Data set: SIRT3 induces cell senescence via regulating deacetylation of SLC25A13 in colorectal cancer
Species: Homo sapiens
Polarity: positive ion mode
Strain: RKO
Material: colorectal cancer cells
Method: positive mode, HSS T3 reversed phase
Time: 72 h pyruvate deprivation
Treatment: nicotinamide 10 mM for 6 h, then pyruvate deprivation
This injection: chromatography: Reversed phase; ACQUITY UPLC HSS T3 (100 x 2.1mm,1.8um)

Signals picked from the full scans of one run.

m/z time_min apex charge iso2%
113.096 7.94 4.5e5 - -
283.262 7.96 8.6e5 - -
113.060 7.96 7.4e5 - -
115.075 7.96 5.2e5 - -
331.283 7.96 4.1e5 - -
203.971 7.96 3.8e5 - -
164.033 7.96 3.4e5 - -
186.955 7.97 2.5e6 - -
200.971 7.97 1.2e6 - -
223.987 7.97 9.4e5 - -
139.038 7.97 6.3e5 - -
139.963 7.97 5.8e5 - -
149.940 7.97 5.5e5 - -
192.978 7.97 4.2e5 - -
131.929 7.97 3.2e5 - -
97.969 7.97 3.2e5 - -
142.961 7.97 3.2e5 - -
115.039 7.99 2.3e6 - -
405.007 7.99 2.0e6 - -
118.942 7.99 1.7e6 - -
136.953 7.99 1.4e6 - -
608.086 7.99 8.5e5 - -
427.376 7.99 4.8e5 - -
598.065 7.99 4.5e5 - -
204.966 7.99 3.6e5 - -
139.987 7.99 3.2e5 - -
299.257 7.99 3.1e5 - -
343.092 8.02 1.1e6 - -
257.068 8.02 7.4e5 - -
135.043 8.02 5.2e5 - -
413.085 8.02 4.6e5 - -
153.053 8.03 4.7e6 - -
285.094 8.03 4.6e6 - -
373.103 8.03 4.1e6 2 -
135.030 8.03 3.8e6 - -
304.149 8.03 3.8e6 1 -
464.079 8.03 3.7e6 - -
342.164 8.03 3.2e6 - -
110.035 8.03 3.2e6 - -
307.082 8.03 3.1e6 - -
